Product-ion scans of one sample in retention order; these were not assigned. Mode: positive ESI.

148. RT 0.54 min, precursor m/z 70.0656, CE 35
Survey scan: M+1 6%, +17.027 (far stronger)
strong (>30%): 70.066
medium (5-30%): 53.039
weak (<5%): 54.035 53.003 60.070 64.748 67.237 64.893 54.222 64.745

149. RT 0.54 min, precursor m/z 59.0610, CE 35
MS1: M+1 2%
strong (>30%): 59.061
weak (<5%): 58.066 59.087

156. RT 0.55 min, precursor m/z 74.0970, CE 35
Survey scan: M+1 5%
strong (>30%): 74.097
medium (5-30%): 56.050
weak (<5%): 57.054

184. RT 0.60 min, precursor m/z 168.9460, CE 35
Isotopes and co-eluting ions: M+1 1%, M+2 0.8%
strong (>30%): 128.954

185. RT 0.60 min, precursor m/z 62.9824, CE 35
strong (>30%): 62.982
weak (<5%): 56.740 59.308

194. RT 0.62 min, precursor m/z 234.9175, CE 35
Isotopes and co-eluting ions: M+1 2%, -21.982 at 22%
strong (>30%): 128.954

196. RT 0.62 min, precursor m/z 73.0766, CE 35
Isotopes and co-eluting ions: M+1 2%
strong (>30%): 56.050 73.077
medium (5-30%): 55.055 57.058
weak (<5%): 57.054

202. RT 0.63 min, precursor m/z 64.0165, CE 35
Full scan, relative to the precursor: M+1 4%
strong (>30%): 62.245 62.258 51.433 51.404

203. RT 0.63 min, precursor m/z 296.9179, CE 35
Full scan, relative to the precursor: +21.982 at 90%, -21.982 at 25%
strong (>30%): 128.954
medium (5-30%): 234.918
weak (<5%): 74.097 283.030 208.939

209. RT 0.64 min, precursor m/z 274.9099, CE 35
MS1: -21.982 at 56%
strong (>30%): 128.954
medium (5-30%): 234.918
weak (<5%): 168.946 274.910 202.875

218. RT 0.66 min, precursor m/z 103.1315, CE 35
strong (>30%): 103.131 74.097 58.066
medium (5-30%): 72.081 75.100

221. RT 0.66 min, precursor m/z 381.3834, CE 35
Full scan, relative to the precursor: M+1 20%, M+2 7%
strong (>30%): 128.954
medium (5-30%): 340.882 274.910 234.918 358.893
weak (<5%): 304.877 70.093 73.029 247.019 155.876 361.166 109.139

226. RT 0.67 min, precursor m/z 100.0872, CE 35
strong (>30%): 58.030 69.034
medium (5-30%): 82.066 98.060

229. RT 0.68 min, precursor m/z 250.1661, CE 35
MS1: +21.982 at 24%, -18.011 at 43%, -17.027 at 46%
strong (>30%): 250.167 241.988 223.978 112.087 58.066 95.061 72.983 206.128 138.103 190.097 192.113 164.082 233.140 191.118

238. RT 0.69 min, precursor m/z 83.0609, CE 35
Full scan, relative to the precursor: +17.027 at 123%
strong (>30%): 83.061
weak (<5%): 56.050 69.927 72.880

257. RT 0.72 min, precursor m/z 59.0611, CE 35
strong (>30%): 59.061
weak (<5%): 51.901

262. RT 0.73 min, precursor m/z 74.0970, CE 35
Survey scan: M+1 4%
strong (>30%): 74.097
medium (5-30%): 56.050
weak (<5%): 57.054 57.046

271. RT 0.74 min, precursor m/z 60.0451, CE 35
strong (>30%): 60.045
weak (<5%): 53.056 53.902

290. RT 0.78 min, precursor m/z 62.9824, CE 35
strong (>30%): 62.983 50.486 57.908

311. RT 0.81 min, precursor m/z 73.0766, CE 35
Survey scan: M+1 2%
strong (>30%): 56.050 73.077
weak (<5%): 55.055 57.058 57.054 57.046

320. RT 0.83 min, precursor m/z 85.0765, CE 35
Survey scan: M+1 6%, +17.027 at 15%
strong (>30%): 85.077
medium (5-30%): 68.050 58.066 56.050
weak (<5%): 68.025

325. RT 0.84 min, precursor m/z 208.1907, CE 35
strong (>30%): 149.083 163.098 191.093 128.954 149.060 83.061 89.060 166.109 124.087 150.103 164.118 67.013 167.093 191.081

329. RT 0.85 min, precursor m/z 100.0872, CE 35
strong (>30%): 58.030 69.034
medium (5-30%): 82.066 98.061

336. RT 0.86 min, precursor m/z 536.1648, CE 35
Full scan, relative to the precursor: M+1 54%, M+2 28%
strong (>30%): 299.062 167.055
medium (5-30%): 149.045 344.976 91.058 281.051 415.037 359.029 300.062 239.095 283.030 73.047 225.043
weak (<5%): 223.064

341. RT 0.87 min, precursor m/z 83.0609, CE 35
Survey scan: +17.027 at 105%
strong (>30%): 83.061
medium (5-30%): 56.050
weak (<5%): 54.981 72.911 76.004

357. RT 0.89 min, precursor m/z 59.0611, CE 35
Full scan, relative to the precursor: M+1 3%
strong (>30%): 59.061
weak (<5%): 58.066

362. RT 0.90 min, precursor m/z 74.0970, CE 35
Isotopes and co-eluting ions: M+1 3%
strong (>30%): 74.097 56.050
weak (<5%): 57.054 57.046 58.029 57.034 57.047 70.009

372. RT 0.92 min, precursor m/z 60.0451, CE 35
strong (>30%): 59.061
medium (5-30%): 60.045 60.056
weak (<5%): 60.064 60.082

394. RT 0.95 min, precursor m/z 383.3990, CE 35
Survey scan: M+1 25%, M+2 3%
strong (>30%): 304.869 134.846 87.044 54.965

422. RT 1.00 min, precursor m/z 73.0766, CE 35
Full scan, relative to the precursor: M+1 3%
strong (>30%): 56.050 73.077
weak (<5%): 55.055 57.046 57.058

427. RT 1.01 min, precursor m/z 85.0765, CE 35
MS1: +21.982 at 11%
strong (>30%): 85.077
medium (5-30%): 68.025 58.066 68.050 56.050 69.034
weak (<5%): 63.932

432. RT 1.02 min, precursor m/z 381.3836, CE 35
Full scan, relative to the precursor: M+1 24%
strong (>30%): 128.954 304.873
medium (5-30%): 274.911 234.919 70.065 115.899 213.263 356.379 70.036 166.143 91.009

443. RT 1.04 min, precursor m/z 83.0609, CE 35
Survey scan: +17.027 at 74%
strong (>30%): 83.061
medium (5-30%): 56.050
weak (<5%): 67.041 69.987 72.917

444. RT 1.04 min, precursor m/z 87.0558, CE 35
strong (>30%): 70.066
medium (5-30%): 87.056 56.050
weak (<5%): 60.045 71.050 70.103 59.916

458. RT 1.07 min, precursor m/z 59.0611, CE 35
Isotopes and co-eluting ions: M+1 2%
strong (>30%): 59.061
weak (<5%): 55.918

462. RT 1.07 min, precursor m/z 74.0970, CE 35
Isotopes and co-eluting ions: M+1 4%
strong (>30%): 74.097 56.050
weak (<5%): 57.054 57.046 58.029 57.034 67.254 51.877 57.047 70.057

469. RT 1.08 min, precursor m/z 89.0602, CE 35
strong (>30%): 72.045 70.066 72.081
medium (5-30%): 55.055

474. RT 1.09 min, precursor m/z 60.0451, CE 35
strong (>30%): 60.045
weak (<5%): 57.928 57.960 54.895 57.937 57.999 57.970

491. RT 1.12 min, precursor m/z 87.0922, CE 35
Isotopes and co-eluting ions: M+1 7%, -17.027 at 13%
strong (>30%): 70.066 87.092
medium (5-30%): 73.091 56.050

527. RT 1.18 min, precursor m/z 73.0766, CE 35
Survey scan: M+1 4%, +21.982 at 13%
strong (>30%): 56.050 73.077
medium (5-30%): 55.055
weak (<5%): 57.058 57.046

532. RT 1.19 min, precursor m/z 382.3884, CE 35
strong (>30%): 193.134 338.341 64.902 128.954 97.102 321.314 320.057 197.060 99.869 64.954 116.970

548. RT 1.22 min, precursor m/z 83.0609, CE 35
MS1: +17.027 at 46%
strong (>30%): 83.061
medium (5-30%): 56.050
weak (<5%): 57.046 60.084 62.020

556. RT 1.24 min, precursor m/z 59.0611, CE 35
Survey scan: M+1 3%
strong (>30%): 59.061
weak (<5%): 58.066

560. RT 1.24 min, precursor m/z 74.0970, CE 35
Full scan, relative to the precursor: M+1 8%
strong (>30%): 74.097 56.050
weak (<5%): 57.045 57.054 57.034 58.030 64.633 69.989 50.024

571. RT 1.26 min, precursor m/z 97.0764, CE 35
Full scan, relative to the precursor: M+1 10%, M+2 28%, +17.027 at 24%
strong (>30%): 97.076
medium (5-30%): 56.050 81.045 80.050
weak (<5%): 60.076 70.066 69.045 66.905

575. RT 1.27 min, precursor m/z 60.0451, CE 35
strong (>30%): 59.061 60.045
medium (5-30%): 60.056
weak (<5%): 60.082 60.003

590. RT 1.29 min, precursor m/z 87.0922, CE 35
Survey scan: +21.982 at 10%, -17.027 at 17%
strong (>30%): 70.066 87.092
medium (5-30%): 64.851 73.201 70.175 50.112 57.176 72.549

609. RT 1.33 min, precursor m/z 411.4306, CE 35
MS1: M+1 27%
strong (>30%): 74.097 74.061 301.109 334.805 60.051
medium (5-30%): 72.920 171.958 260.066 342.806

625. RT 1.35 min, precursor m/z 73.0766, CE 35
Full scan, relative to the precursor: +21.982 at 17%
strong (>30%): 56.050 73.077
medium (5-30%): 55.055
weak (<5%): 57.058 57.046 64.641 70.078 70.112 52.388 67.187 71.312

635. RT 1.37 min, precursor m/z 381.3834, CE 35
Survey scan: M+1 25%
strong (>30%): 128.954
medium (5-30%): 166.881 189.777 59.994 57.910

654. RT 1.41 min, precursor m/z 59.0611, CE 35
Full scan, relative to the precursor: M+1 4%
strong (>30%): 59.061
weak (<5%): 58.066 59.087

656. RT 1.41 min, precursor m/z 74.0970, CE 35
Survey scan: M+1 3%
strong (>30%): 74.097 56.050
weak (<5%): 57.054 57.046 67.394 58.029 64.753 57.034 57.047 50.140 55.586

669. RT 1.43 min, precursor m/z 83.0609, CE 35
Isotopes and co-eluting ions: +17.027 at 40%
strong (>30%): 83.061
medium (5-30%): 56.050 55.055
weak (<5%): 61.957 60.002 61.916

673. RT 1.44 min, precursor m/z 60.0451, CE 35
strong (>30%): 60.045
weak (<5%): 53.798 55.696

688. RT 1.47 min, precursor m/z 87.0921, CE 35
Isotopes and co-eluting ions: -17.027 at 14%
strong (>30%): 70.066
medium (5-30%): 87.092 71.050

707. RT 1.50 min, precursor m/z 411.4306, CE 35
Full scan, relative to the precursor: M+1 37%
strong (>30%): 74.097 74.061 202.107 304.875 107.000 61.935 50.070

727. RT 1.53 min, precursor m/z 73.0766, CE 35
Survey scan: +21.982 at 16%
strong (>30%): 56.050 73.077
medium (5-30%): 55.055
weak (<5%): 57.058 57.045 67.021 70.107 59.798 51.360 55.759 65.423 62.366 66.746 62.420

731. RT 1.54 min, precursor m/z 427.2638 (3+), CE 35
strong (>30%): 202.107 216.123 123.117 143.094
medium (5-30%): 184.133 159.065 250.154 284.683 355.890 285.183 145.050 485.286 416.227 284.186

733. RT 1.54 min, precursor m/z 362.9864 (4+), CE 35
strong (>30%): 202.107 143.094 123.117
medium (5-30%): 216.123 284.683 102.092 145.050 184.133 193.138 245.150 284.185 302.195 285.184 227.139

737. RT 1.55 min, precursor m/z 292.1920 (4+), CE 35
strong (>30%): 202.107 123.117 143.094 81.071 193.139 216.123
medium (5-30%): 204.150 145.050 102.092 114.565 250.154 302.196 227.139 304.879

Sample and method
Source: Bacteroides fragilis
MS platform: Thermo Q-Exactive HF
Run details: time: 24 h; treatment: 13C-labelled inulin tracer; method: HILIC-HRMS; material: microbial cells; strain: ATCC 25285
Project: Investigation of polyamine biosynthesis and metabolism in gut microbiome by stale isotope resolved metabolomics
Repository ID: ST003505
